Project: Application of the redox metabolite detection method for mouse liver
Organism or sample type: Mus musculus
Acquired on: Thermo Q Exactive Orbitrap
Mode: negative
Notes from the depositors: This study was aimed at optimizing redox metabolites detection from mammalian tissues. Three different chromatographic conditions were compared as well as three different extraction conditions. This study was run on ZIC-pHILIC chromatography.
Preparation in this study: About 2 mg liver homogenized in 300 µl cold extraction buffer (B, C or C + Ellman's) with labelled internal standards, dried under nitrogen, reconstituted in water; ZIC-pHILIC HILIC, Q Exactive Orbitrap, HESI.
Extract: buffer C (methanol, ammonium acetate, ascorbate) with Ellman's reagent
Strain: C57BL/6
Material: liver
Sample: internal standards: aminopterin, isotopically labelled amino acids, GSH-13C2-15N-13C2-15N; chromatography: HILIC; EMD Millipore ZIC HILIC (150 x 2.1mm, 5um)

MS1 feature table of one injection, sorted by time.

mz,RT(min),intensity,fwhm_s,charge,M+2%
294.831,0.13,3.9e4,6,-,-
115.076,0.21,3.8e5,9,-,-
135.945,0.26,1.0e5,26,-,-
96.978,0.33,9.1e4,35,-,-
121.030,0.38,3.1e5,14,-,-
115.076,0.41,3.4e5,8,-,-
89.024,0.43,2.9e5,17,-,-
86.000,0.43,1.3e5,21,-,-
93.019,0.46,4.1e4,9,-,-
283.256,0.48,3.8e4,20,-,-
76.970,0.51,2.3e5,17,-,-
87.045,0.53,1.4e5,20,-,-
135.945,0.53,9.0e4,125,-,-
88.040,0.56,9.3e4,84,-,-
140.978,0.56,8.7e4,74,-,-
74.991,0.56,7.3e4,20,-,-
129.092,0.63,1.6e5,51,-,-
122.968,0.66,8.9e4,75,-,-
86.000,0.68,2.3e5,15,-,-
118.918,0.68,4.5e4,21,-,-
115.077,0.76,3.4e5,8,-,-
76.970,0.81,2.1e5,6,-,-
115.077,0.93,3.6e5,14,-,-
76.970,0.96,2.2e5,17,-,-
121.030,0.98,3.4e5,47,-,-
96.978,0.98,1.0e5,17,-,-
116.929,1.09,6.0e5,23,-,-
101.061,1.09,1.8e5,54,-,-
86.000,1.11,3.5e5,23,-,-
146.966,1.11,2.2e5,45,-,-
96.977,1.11,8.3e4,18,-,-
115.076,1.16,3.8e5,12,-,-
100.986,1.16,2.1e5,145,-,-
76.970,1.19,2.2e5,15,-,-
161.046,1.21,1.0e5,178,-,-
89.024,1.34,2.9e5,12,-,-
93.035,1.34,1.6e5,35,-,-
154.943,1.41,6.3e4,68,-,-
121.030,1.49,3.0e5,8,-,-
89.024,1.49,2.6e5,12,-,-
